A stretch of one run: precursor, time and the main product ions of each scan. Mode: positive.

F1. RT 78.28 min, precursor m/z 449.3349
141.0986 (11) 142.0985 (11) 290.0983 (17) 291.2562 (18) 389.2098 (48) 390.1462 (11) 391.1590 (65) 403.4158 (11) 405.1258 (12) 406.1244 (14) 408.1184 (13) 413.4205 (15) 431.3813 (100) 432.3809 (28)

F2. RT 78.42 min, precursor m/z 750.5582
95.0860 (4) 109.1013 (2) 124.9995 (4) 184.0727 (100) 185.0763 (20) 186.0771 (4) 314.9009 (5) 315.9026 (5) 316.9028 (9) 387.2869 (2) 398.9926 (8) 399.9942 (4) 400.9962 (19) 625.3318 (2)

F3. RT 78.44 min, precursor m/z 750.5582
184.1195 (100) 185.0639 (14) 364.3964 (40) 390.3938 (48) 662.3024 (12) 690.2780 (36) 691.2572 (14) 692.0195 (73) 692.8818 (13) 707.7347 (14) 724.0784 (11) 731.7875 (36) 732.6465 (89) 733.6414 (26)

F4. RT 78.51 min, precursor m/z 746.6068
183.9809 (100) 547.3923 (13) 605.5839 (17) 683.0938 (2) 685.9355 (5) 686.7136 (3) 688.2670 (3) 703.6738 (3) 727.8892 (3) 728.6360 (6) 729.5212 (8)

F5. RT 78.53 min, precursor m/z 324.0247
195.2216 (2) 196.1885 (2) 203.1921 (2) 219.7910 (2) 239.1615 (3) 249.2747 (4) 263.9361 (100) 264.9709 (50) 282.1598 (4) 288.1698 (4) 305.2524 (12) 306.2824 (14) 307.2823 (5)

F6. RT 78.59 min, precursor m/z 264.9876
207.0025 (2) 221.9924 (8) 222.9763 (100) 223.9779 (51) 224.9786 (18) 247.9718 (4) 264.9866 (77)

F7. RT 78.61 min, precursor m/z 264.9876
95.1233 (6) 135.1093 (7) 159.1278 (7) 181.0454 (17) 205.0256 (10) 206.0315 (8) 207.0061 (14) 219.2048 (23) 221.2386 (14) 223.1622 (15) 229.2262 (7) 246.1742 (17) 247.1889 (100) 248.2100 (14)

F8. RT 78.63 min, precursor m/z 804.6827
183.9736 (100) 184.9572 (6) 186.0522 (4) 426.2856 (2) 566.5149 (2) 591.3531 (8) 663.6025 (3) 681.7958 (3) 730.5002 (2) 745.4424 (3) 761.9543 (4) 773.3076 (2) 786.6221 (9) 787.6720 (11)

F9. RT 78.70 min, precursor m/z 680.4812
521.5543 (10) 550.4608 (10) 568.5359 (13) 577.5345 (10) 608.2606 (15) 620.2502 (36) 622.0239 (15) 623.4346 (12) 624.4878 (47) 635.0278 (10) 637.7365 (19) 645.3701 (12) 662.4680 (100) 663.4667 (70)

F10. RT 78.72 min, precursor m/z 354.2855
103.0492 (73) 175.1617 (100) 242.1825 (6) 267.1221 (22) 294.1420 (34) 295.1860 (21) 296.2175 (12) 311.1474 (8) 312.1960 (14) 318.2971 (16) 319.2702 (9) 325.2819 (7) 336.2924 (61) 337.2163 (62)

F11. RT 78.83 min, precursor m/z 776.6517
184.0226 (100) 184.8782 (5) 186.1422 (5) 456.5283 (3) 576.3918 (3) 591.5644 (14) 593.7588 (9) 594.5081 (5) 631.6052 (4) 650.2932 (4) 718.4093 (4) 747.2157 (5) 758.6099 (11) 759.5836 (16)

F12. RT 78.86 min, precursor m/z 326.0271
233.2134 (5) 264.9779 (6) 265.9677 (100) 266.9757 (30) 289.9151 (2) 307.2084 (8) 308.2542 (12) 309.1886 (5)

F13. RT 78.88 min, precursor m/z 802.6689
184.0003 (100) 185.0690 (3) 743.8843 (3) 781.0690 (2) 784.5657 (9)

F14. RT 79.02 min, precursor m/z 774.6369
183.9605 (100) 385.1861 (2) 635.7268 (2) 651.7871 (2) 731.6617 (8) 752.8954 (2) 756.7571 (7)

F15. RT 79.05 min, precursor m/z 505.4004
393.1812 (5) 411.2613 (7) 417.3529 (5) 444.6996 (12) 445.3838 (21) 447.2623 (20) 459.4105 (9) 462.3152 (5) 463.2989 (6) 465.5575 (5) 487.4084 (95) 488.3635 (23) 496.7051 (32) 505.3941 (100)

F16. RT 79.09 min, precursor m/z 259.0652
159.0937 (21) 185.1066 (12) 187.2113 (16) 189.2203 (11) 199.2146 (34) 200.2037 (14) 203.1331 (17) 216.0774 (19) 217.1310 (64) 230.1738 (36) 231.1358 (31) 240.2104 (16) 241.1609 (100) 242.1310 (60)

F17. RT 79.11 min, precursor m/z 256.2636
139.1736 (6) 179.0963 (5) 193.1749 (5) 196.1633 (30) 198.2460 (27) 199.0886 (5) 200.2228 (7) 214.0704 (20) 220.2736 (6) 221.2594 (13) 227.2809 (5) 228.1967 (6) 238.2466 (100) 239.1334 (49)

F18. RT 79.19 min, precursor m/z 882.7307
184.0274 (100) 599.6548 (13) 600.5029 (8) 601.6471 (8) 614.5289 (6) 626.5594 (8) 731.4591 (6) 797.7290 (12) 822.4983 (8) 823.6680 (18) 824.7166 (6) 864.3116 (14) 865.0201 (9) 865.9296 (6)

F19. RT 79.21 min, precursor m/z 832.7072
184.0990 (100) 185.0902 (14) 186.1014 (11) 355.0690 (9) 577.2357 (4) 676.7576 (3) 681.5763 (3) 687.5034 (3) 770.4860 (4) 772.4667 (3) 774.3955 (3) 790.3672 (3) 814.6409 (25) 815.6879 (13)

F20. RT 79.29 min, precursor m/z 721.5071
183.9961 (100) 185.0315 (17) 482.4356 (9) 537.4340 (8) 594.5923 (17) 661.2981 (25) 662.2688 (8) 663.1556 (28) 677.3582 (10) 684.8610 (12) 703.1292 (40) 703.8926 (25) 704.6345 (7) 712.9384 (9)

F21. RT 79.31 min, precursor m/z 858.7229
183.9453 (100) 185.0522 (22) 185.9832 (6) 504.4807 (3) 601.4707 (3) 618.6031 (3) 692.6866 (3) 798.6093 (3) 799.7028 (5) 800.6283 (5) 823.9099 (3) 840.7683 (17) 841.6425 (17) 844.2198 (3)

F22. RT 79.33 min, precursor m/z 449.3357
141.1285 (10) 289.1295 (5) 290.2397 (13) 291.1382 (11) 309.1534 (5) 389.2139 (34) 390.1480 (8) 391.1923 (26) 403.4330 (6) 406.2690 (12) 431.3677 (60) 432.3719 (16) 441.1289 (8) 449.3423 (100)

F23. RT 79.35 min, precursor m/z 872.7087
183.9615 (100) 464.4995 (10) 490.4533 (9) 492.3488 (11) 599.5304 (8) 687.6888 (7) 812.5552 (11) 813.6852 (19) 846.1411 (10) 853.8904 (6) 854.5862 (12) 855.6752 (57) 863.5466 (7) 864.4832 (7)

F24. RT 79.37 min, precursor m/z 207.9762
136.0169 (31) 147.1827 (24) 148.1438 (42) 151.1415 (43) 152.1925 (22) 164.1506 (22) 165.0038 (74) 166.1499 (40) 167.1902 (13) 180.1042 (14) 189.2247 (75) 190.0779 (67) 191.1749 (100) 192.9595 (18)

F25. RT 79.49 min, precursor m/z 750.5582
95.0858 (3) 124.9998 (6) 184.0731 (100) 185.0764 (21) 186.0776 (8) 314.9056 (3) 315.8988 (4) 316.9031 (10) 336.4065 (2) 387.2904 (3) 398.9944 (11) 399.9961 (6) 400.9961 (22) 513.3134 (2)

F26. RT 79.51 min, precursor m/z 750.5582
183.9713 (100) 185.0283 (20) 364.2351 (59) 387.3864 (14) 390.2932 (17) 690.2101 (41) 691.2616 (16) 692.0730 (86) 692.9127 (18) 707.1215 (24) 714.4066 (29) 731.8356 (73) 732.7292 (76) 733.6917 (17)

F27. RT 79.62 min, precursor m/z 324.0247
188.9988 (3) 263.1992 (3) 263.9908 (100) 264.9376 (42) 266.0214 (3) 267.0788 (5) 268.1571 (6) 280.1369 (3) 282.2753 (4) 291.8729 (2) 305.2102 (14) 306.2571 (25) 307.2448 (2)

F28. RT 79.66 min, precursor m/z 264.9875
207.0030 (2) 221.9926 (8) 222.9765 (100) 223.9781 (50) 224.9787 (17) 241.9871 (2) 247.9720 (4) 264.9869 (77)

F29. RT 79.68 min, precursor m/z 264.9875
109.1262 (6) 137.0658 (6) 139.1471 (5) 148.9893 (11) 181.0877 (15) 191.2161 (9) 205.0289 (6) 207.0602 (7) 219.2128 (14) 223.0017 (8) 229.1807 (8) 229.8374 (6) 247.1240 (100) 248.0889 (13)

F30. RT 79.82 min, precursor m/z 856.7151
183.9862 (100) 839.6210 (4)

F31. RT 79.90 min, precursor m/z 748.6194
184.0255 (100) 185.0358 (6) 364.2934 (7) 491.4695 (3) 510.4599 (5) 650.4631 (3) 687.9425 (7) 688.6420 (5) 689.6582 (4) 702.1038 (4) 703.9698 (4) 730.5530 (19) 731.5437 (10) 740.3271 (3)

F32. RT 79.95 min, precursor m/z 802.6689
183.9697 (100) 743.3527 (2) 758.2947 (2) 767.8418 (2) 784.5477 (8) 785.5127 (3)

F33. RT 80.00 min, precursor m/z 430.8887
208.8686 (10) 210.9014 (7) 311.3498 (2) 318.8873 (51) 320.8792 (100) 343.0465 (2) 413.2559 (5)

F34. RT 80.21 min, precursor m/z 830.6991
183.9859 (100) 812.9656 (3)

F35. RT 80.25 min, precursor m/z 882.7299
183.9876 (100) 504.5020 (5) 505.3230 (5) 599.5825 (9) 600.5287 (13) 616.6530 (6) 627.5413 (7) 797.9393 (6) 822.4984 (14) 823.1383 (6) 823.8174 (26) 824.7982 (12) 864.7144 (19) 865.5231 (12)

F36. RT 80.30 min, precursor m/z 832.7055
184.0493 (100) 185.1052 (35) 186.0027 (6) 355.2173 (8) 576.8099 (12) 587.5558 (5) 706.6210 (7) 735.1696 (5) 745.5933 (5) 772.6537 (5) 775.7847 (6) 789.7899 (6) 814.8036 (21) 815.7969 (9)

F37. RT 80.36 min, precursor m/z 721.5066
184.0441 (100) 325.1610 (7) 483.3862 (9) 533.2667 (10) 547.4867 (7) 575.4822 (8) 595.4431 (11) 661.5192 (29) 663.2390 (17) 665.6647 (10) 685.5897 (14) 691.5618 (10) 702.6835 (16) 703.5099 (38)

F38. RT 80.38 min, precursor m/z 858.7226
184.0104 (100) 185.0486 (20) 186.0399 (5) 559.4362 (3) 580.3934 (2) 601.5355 (4) 602.4897 (3) 675.9399 (3) 796.2383 (5) 798.7024 (4) 799.6351 (4) 840.8971 (12) 841.6460 (17) 849.6729 (4)

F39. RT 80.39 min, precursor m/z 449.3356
141.0850 (18) 141.9985 (11) 289.1813 (20) 290.2211 (17) 291.2454 (18) 389.1093 (62) 390.3421 (24) 391.2317 (65) 403.2333 (12) 406.3054 (15) 413.4050 (14) 431.4164 (100) 432.4529 (49) 440.3344 (11)

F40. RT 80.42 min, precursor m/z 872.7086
184.0649 (100) 464.3956 (17) 490.4977 (15) 492.5233 (14) 504.4969 (11) 599.5657 (23) 812.1781 (23) 812.9119 (16) 813.5929 (15) 829.3705 (11) 854.1449 (9) 854.9048 (37) 855.6239 (58) 863.7826 (10)

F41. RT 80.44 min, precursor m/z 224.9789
87.0967 (8) 148.1416 (29) 165.0784 (38) 166.9284 (39) 179.0374 (18) 182.9375 (38) 185.9675 (9) 189.1540 (100) 193.1460 (40) 195.8197 (10) 197.1497 (18) 206.2074 (67) 207.1732 (84) 208.1909 (50)

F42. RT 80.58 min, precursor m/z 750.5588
184.0729 (100) 185.0766 (18) 186.0768 (7) 205.9633 (2) 316.9037 (4) 361.2735 (4) 387.2874 (6) 398.9934 (13) 399.9958 (10) 400.9961 (23)

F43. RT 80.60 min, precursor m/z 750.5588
183.9962 (84) 185.0499 (28) 361.3072 (19) 364.3053 (44) 390.3192 (46) 690.1586 (62) 691.4818 (39) 692.1444 (85) 693.2719 (24) 707.5165 (48) 714.0214 (21) 731.7582 (65) 732.5944 (100) 733.4486 (49)

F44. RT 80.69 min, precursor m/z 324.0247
177.1337 (3) 179.8158 (4) 207.0707 (4) 250.2372 (2) 252.2191 (3) 261.1797 (4) 263.9317 (100) 264.9623 (54) 266.2946 (3) 268.0951 (3) 282.0750 (4) 305.1830 (19) 306.1801 (19) 307.1777 (10)

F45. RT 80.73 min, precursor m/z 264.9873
207.0029 (2) 221.9923 (9) 222.9763 (100) 223.9778 (59) 224.9785 (22) 247.9715 (5) 264.9865 (79)

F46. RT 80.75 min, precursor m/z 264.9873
135.1042 (8) 137.1585 (8) 181.0833 (17) 204.9923 (22) 206.1572 (6) 207.0892 (15) 209.1875 (9) 218.9503 (36) 221.0665 (6) 229.1896 (12) 237.0885 (9) 246.1249 (25) 247.1620 (100) 248.0659 (11)

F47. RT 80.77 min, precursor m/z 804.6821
184.0645 (100) 184.8222 (6) 520.5259 (4) 534.3773 (5) 566.4579 (6) 663.5403 (5) 712.9601 (4) 744.8022 (4) 745.7369 (12) 746.6115 (5) 760.6053 (4) 786.5734 (16) 787.7299 (10) 795.8561 (6)

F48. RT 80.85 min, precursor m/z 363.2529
148.9992 (20) 195.1849 (9) 247.0832 (100) 265.1913 (14) 303.0470 (70) 304.1102 (6) 305.0505 (41) 307.2546 (11) 317.2291 (11) 319.1723 (7) 321.1520 (9) 327.2107 (8) 345.3007 (60) 346.2032 (15)

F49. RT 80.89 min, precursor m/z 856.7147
184.0103 (100) 592.5632 (3) 796.7109 (2) 838.8895 (5)

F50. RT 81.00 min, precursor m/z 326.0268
233.1849 (5) 265.1136 (9) 265.9300 (100) 266.9203 (34) 284.1374 (2) 307.3318 (2) 308.2343 (10) 309.1422 (4)

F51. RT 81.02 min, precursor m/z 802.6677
184.0018 (100) 482.5744 (3) 538.4889 (2) 546.5442 (3) 714.6165 (3) 758.3580 (2) 759.6461 (5) 761.0757 (3) 766.5859 (2) 784.5087 (5) 785.4314 (5)

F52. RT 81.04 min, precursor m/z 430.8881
208.8837 (10) 210.8907 (6) 318.8933 (52) 320.8751 (100) 413.1908 (4)

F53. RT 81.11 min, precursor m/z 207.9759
110.0326 (19) 128.0183 (31) 135.1057 (32) 135.9988 (20) 148.9521 (75) 151.0256 (78) 167.0177 (15) 179.1729 (100) 190.1349 (54) 191.0525 (35) 193.1060 (19)

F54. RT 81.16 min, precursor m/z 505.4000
375.3721 (6) 417.2798 (7) 445.1826 (34) 446.0489 (13) 447.3381 (33) 459.2859 (7) 469.4820 (9) 470.2741 (5) 477.5318 (6) 487.4261 (100) 488.3530 (38) 489.2803 (7) 496.0023 (6) 497.0127 (38)

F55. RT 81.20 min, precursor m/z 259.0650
90.1000 (9) 157.0312 (15) 159.1947 (11) 161.1984 (30) 175.2049 (20) 185.2329 (19) 189.2095 (9) 196.2225 (12) 199.1323 (39) 215.1472 (13) 217.0702 (28) 227.2764 (18) 241.2707 (100) 242.0861 (26)

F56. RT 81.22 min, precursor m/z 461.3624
155.1597 (20) 289.1351 (65) 303.2335 (33) 307.2576 (30) 401.1354 (71) 402.2010 (23) 403.2622 (70) 404.2385 (19) 417.3273 (36) 442.7011 (17) 443.3017 (100) 444.3733 (91) 451.8573 (19) 459.1954 (22)

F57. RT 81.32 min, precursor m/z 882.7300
183.9741 (100) 599.6162 (8) 600.6685 (7) 616.4506 (10) 625.8761 (7) 641.6576 (5) 797.9840 (8) 822.6619 (19) 823.7040 (38) 824.7280 (8) 838.3400 (4) 848.2853 (4) 864.6268 (31) 865.7445 (11)

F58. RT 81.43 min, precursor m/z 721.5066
184.0135 (100) 184.9695 (10) 454.2131 (8) 595.3624 (12) 658.4468 (8) 661.2942 (33) 662.5482 (17) 678.2961 (10) 685.6283 (11) 689.6669 (9) 690.6913 (11) 702.6539 (18) 703.5659 (72) 712.5062 (11)

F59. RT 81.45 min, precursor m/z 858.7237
184.0178 (100) 185.0983 (19) 185.9857 (4) 596.8635 (3) 717.9600 (4) 773.6492 (4) 784.3806 (4) 798.8163 (7) 800.0728 (4) 800.8103 (3) 814.4574 (3) 840.6957 (21) 841.6057 (25) 858.7334 (55)

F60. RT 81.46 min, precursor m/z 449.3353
141.1593 (9) 290.2168 (10) 291.2747 (23) 308.2403 (11) 364.8398 (9) 389.1109 (37) 390.1148 (19) 391.0161 (32) 392.0947 (10) 407.1736 (10) 413.3210 (12) 431.3883 (100) 432.2513 (24) 440.2904 (9)

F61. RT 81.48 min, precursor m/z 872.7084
183.9448 (100) 464.3179 (9) 490.4123 (9) 492.4227 (10) 599.6639 (19) 645.8885 (7) 749.7847 (7) 787.4893 (7) 812.3289 (18) 813.6321 (9) 828.5774 (11) 840.1597 (7) 854.5616 (38) 855.6129 (75)

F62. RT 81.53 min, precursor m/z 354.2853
102.9788 (100) 175.0627 (79) 193.1923 (10) 241.2069 (8) 266.1559 (13) 267.0007 (36) 290.7458 (11) 294.1814 (27) 295.1371 (11) 296.0117 (15) 308.2119 (11) 311.6886 (12) 336.2496 (53) 337.2070 (61)

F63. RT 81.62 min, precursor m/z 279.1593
125.0177 (10) 167.0432 (11) 182.0126 (8) 197.1602 (19) 205.2286 (12) 215.0663 (9) 218.9606 (14) 219.9303 (11) 233.0192 (9) 235.9061 (18) 247.2220 (10) 251.0213 (10) 261.1921 (100) 262.2908 (15)

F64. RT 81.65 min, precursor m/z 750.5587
109.1023 (2) 184.0728 (100) 185.0764 (22) 186.0774 (6) 207.9642 (3) 314.8942 (3) 316.9004 (3) 387.2878 (7) 390.2720 (2) 398.9947 (16) 399.9965 (8) 400.9963 (25)

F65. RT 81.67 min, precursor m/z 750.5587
183.9576 (85) 185.0361 (19) 390.2849 (20) 466.2579 (13) 494.5023 (14) 665.1511 (15) 690.4490 (66) 691.9073 (100) 692.9058 (30) 707.6470 (35) 714.2262 (18) 731.9213 (88) 732.7937 (54) 733.6495 (23)

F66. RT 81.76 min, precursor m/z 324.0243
123.1056 (2) 124.1462 (2) 263.8834 (100) 264.9959 (51) 267.1802 (3) 278.1247 (3) 280.1207 (4) 292.1614 (3) 306.1907 (23) 307.1355 (8)

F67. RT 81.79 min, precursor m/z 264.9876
207.0027 (2) 221.9924 (9) 222.9763 (100) 223.9779 (55) 224.9786 (19) 241.9873 (2) 247.9716 (5) 264.9866 (79)

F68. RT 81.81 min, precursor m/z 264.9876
151.1570 (6) 163.1100 (14) 167.1222 (6) 177.0287 (8) 181.0695 (33) 205.0727 (17) 207.2104 (12) 219.1074 (16) 223.7541 (6) 229.2179 (6) 236.0326 (6) 246.2514 (19) 247.1670 (100) 248.2296 (8)

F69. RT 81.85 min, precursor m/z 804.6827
183.9882 (100) 185.0446 (6) 458.8129 (3) 516.5652 (3) 548.4831 (4) 591.3759 (6) 704.6383 (3) 706.9546 (6) 744.5671 (7) 747.0204 (7) 760.5043 (3) 762.2936 (4) 786.6467 (8) 787.5945 (21)

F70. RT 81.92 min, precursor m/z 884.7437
184.0547 (100) 504.4281 (17) 506.3712 (8) 600.5334 (12) 691.4301 (7) 697.4984 (15) 807.9558 (7) 824.8427 (20) 825.5586 (13) 826.8572 (24) 848.7052 (12) 866.3231 (13) 867.1482 (23) 867.9204 (14)

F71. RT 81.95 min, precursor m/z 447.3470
99.1361 (10) 141.0648 (54) 149.0218 (3) 289.0994 (100) 307.1563 (24) 387.1201 (7) 389.2308 (4) 429.2504 (9) 430.1724 (4)

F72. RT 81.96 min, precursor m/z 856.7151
183.9846 (100) 184.9680 (2) 838.0764 (4) 838.9707 (3)

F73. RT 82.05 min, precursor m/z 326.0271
222.9934 (3) 223.9779 (7) 224.9785 (32) 248.9733 (2) 266.0053 (42) 266.9890 (100)

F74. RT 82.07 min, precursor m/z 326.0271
233.1798 (2) 264.9975 (7) 265.9675 (100) 267.0513 (37) 284.1255 (2) 307.2114 (7) 308.1407 (9) 309.1599 (4)

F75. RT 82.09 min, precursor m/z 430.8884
208.8817 (10) 210.8659 (5) 318.9034 (50) 320.8886 (100) 412.3208 (3) 413.1900 (4)

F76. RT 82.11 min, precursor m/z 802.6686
184.0058 (100) 545.5153 (2) 742.3884 (7) 744.3995 (3) 759.6842 (4) 766.6268 (3) 784.7150 (11) 785.6619 (3)

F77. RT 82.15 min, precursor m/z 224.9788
121.1528 (34) 123.0974 (19) 139.0763 (16) 165.0242 (9) 165.8322 (5) 179.0453 (73) 181.2096 (7) 183.1661 (11) 187.0108 (13) 207.0867 (100) 208.9840 (19)

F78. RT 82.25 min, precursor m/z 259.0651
156.9424 (8) 183.1272 (6) 185.1036 (9) 189.7875 (10) 196.1186 (6) 199.1459 (51) 201.1330 (9) 203.2615 (10) 215.1173 (18) 216.0302 (16) 217.1396 (46) 230.2448 (13) 241.1627 (100) 242.1801 (20)

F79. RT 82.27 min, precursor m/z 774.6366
183.9769 (100) 185.0423 (3) 482.2894 (2) 499.2512 (3) 608.7014 (2) 656.7898 (2) 684.2552 (2) 686.5386 (2) 689.1315 (3) 714.7316 (2) 731.3994 (10) 756.6353 (21) 757.6012 (3)

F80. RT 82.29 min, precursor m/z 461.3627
141.0724 (24) 155.0802 (15) 289.1201 (65) 303.0996 (56) 307.2140 (27) 400.7293 (21) 401.3865 (55) 402.2957 (28) 403.2300 (60) 418.2005 (14) 419.2028 (18) 443.2471 (100) 444.3511 (59) 459.3614 (15)

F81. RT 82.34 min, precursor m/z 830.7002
183.9827 (100) 566.4944 (2) 812.4160 (8) 813.6021 (3)

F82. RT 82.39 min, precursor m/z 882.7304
184.0096 (100) 478.3242 (7) 599.8477 (7) 600.6438 (14) 625.6110 (9) 626.4828 (9) 699.7222 (8) 797.6881 (12) 822.8500 (14) 823.8634 (58) 838.4663 (11) 840.5582 (7) 850.7742 (8) 864.6335 (29)

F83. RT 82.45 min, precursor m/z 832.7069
183.9835 (100) 184.9873 (27) 186.0253 (8) 355.1191 (8) 549.2660 (7) 576.8705 (6) 767.5613 (7) 772.6780 (25) 773.6215 (14) 774.7661 (9) 787.6036 (6) 790.8439 (13) 814.6844 (31) 816.0050 (12)

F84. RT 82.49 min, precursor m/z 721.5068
184.0079 (100) 185.1360 (15) 443.2521 (8) 595.3293 (20) 619.0222 (11) 636.4344 (11) 637.3766 (8) 647.4891 (11) 661.3463 (38) 663.1831 (17) 677.1908 (18) 686.7484 (11) 703.3403 (69) 704.4320 (32)

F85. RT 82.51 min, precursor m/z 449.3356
141.1391 (12) 142.1414 (9) 179.0499 (6) 291.2213 (26) 337.3218 (5) 389.2808 (38) 390.1669 (7) 391.1159 (33) 392.3384 (7) 406.2014 (10) 407.2416 (11) 431.3370 (100) 432.3550 (21) 433.2316 (7)

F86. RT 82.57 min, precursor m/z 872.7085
184.0656 (100) 404.9884 (10) 492.4837 (20) 575.5101 (11) 599.6240 (14) 725.9539 (9) 784.6589 (8) 812.7230 (13) 813.6215 (24) 815.7629 (9) 837.2681 (9) 854.4109 (30) 855.2493 (53) 856.0088 (18)

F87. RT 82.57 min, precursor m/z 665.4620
133.0856 (7) 309.2773 (4) 311.2961 (3) 440.2073 (5) 495.2645 (9) 496.2685 (41) 497.2717 (45) 548.8699 (9) 551.3198 (4) 552.3299 (37) 553.3333 (100) 608.3911 (9) 609.3960 (66) 665.4684 (18)

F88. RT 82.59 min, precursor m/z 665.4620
311.3463 (6) 410.2799 (3) 552.4612 (7) 553.3834 (12) 594.1006 (2) 605.2296 (13) 606.4034 (4) 607.0948 (19) 608.4337 (21) 609.5163 (100) 619.3938 (6) 633.4440 (4) 647.3567 (31) 648.4744 (16)

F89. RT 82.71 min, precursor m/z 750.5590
95.0852 (3) 124.9997 (3) 184.0730 (100) 185.0766 (18) 186.0782 (6) 315.0049 (2) 316.9018 (4) 361.2760 (4) 387.2886 (4) 390.2722 (2) 398.9950 (12) 399.9946 (11) 400.9966 (28) 691.9055 (2)

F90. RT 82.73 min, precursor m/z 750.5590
183.9839 (54) 364.2234 (24) 387.2364 (22) 390.3154 (40) 664.9250 (24) 689.5104 (28) 690.3680 (43) 691.8314 (100) 692.8514 (33) 707.4531 (24) 718.3816 (23) 731.6996 (33) 732.5841 (84) 733.5941 (29)

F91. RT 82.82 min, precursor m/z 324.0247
136.9596 (3) 211.0042 (3) 221.1126 (3) 236.1028 (2) 239.1294 (3) 263.9860 (100) 265.0609 (52) 266.1011 (6) 267.1480 (2) 280.2119 (6) 305.2181 (12) 306.2190 (21) 307.0656 (4)

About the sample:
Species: Homo sapiens
Instrument: LTQ Orbitrap Velos
This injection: method: lipidomics LC-MS/MS, positive mode, C18 column, LTQ Orbitrap Velos; strain: Calu-3; treatment: pandemic H1N1 influenza virus (Cal04); material: cultured lung cells, lipid extract; time: 36 h; extract: MPLEx chloroform/methanol, organic phase (lipids)
Study: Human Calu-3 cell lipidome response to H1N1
